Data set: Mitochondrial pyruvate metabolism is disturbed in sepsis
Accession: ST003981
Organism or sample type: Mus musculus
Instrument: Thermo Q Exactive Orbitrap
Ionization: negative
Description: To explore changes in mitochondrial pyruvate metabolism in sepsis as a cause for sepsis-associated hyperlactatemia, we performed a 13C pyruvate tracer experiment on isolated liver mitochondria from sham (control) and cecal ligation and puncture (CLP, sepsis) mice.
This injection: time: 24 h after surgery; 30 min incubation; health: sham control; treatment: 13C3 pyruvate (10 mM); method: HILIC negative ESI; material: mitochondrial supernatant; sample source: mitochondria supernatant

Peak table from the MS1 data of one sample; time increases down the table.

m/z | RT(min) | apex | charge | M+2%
140.108 | 7.08 | 2.6e6 | - | -
113.024 | 7.08 | 1.9e6 | 1 | -
98.061 | 7.09 | 5.4e5 | - | -
116.927 | 7.10 | 8.5e5 | - | -
235.970 | 7.10 | 6.7e5 | - | -
212.075 | 7.11 | 9.8e6 | - | -
183.898 | 7.11 | 4.9e5 | - | -
155.002 | 7.13 | 8.3e6 | - | -
384.964 | 7.16 | 3.8e5 | - | -
117.929 | 7.19 | 2.5e6 | - | -
306.191 | 7.19 | 4.0e5 | - | -
353.941 | 7.22 | 8.8e5 | - | -
155.002 | 7.24 | 8.8e6 | - | -
115.921 | 7.24 | 4.6e6 | - | -
140.108 | 7.32 | 2.7e6 | - | -
211.919 | 7.32 | 5.1e5 | - | -
140.986 | 7.33 | 6.8e5 | - | -
385.962 | 7.37 | 4.0e5 | - | -
155.002 | 7.46 | 9.6e6 | - | -
316.120 | 7.47 | 8.0e5 | - | -
234.969 | 7.47 | 3.2e5 | - | -
187.010 | 7.58 | 3.6e5 | - | -
209.004 | 7.64 | 3.7e5 | - | -
234.969 | 7.73 | 3.3e5 | - | -
209.947 | 7.75 | 3.0e5 | - | -
207.952 | 7.77 | 7.7e5 | - | -
368.152 | 7.80 | 5.9e5 | - | -
262.165 | 7.83 | 1.0e6 | - | -
354.175 | 7.84 | 3.7e5 | - | -
322.185 | 7.91 | 1.6e6 | - | -
318.227 | 7.91 | 1.2e6 | - | -
147.020 | 7.94 | 1.1e6 | - | -
234.970 | 7.95 | 3.0e5 | - | -
234.969 | 8.01 | 3.2e5 | - | -
345.274 | 8.03 | 3.6e5 | - | -
115.921 | 8.09 | 8.9e6 | - | -
158.119 | 8.14 | 6.3e6 | - | -
338.141 | 8.17 | 4.3e5 | - | -
115.921 | 8.18 | 1.0e7 | - | -
130.087 | 8.18 | 6.0e5 | - | -
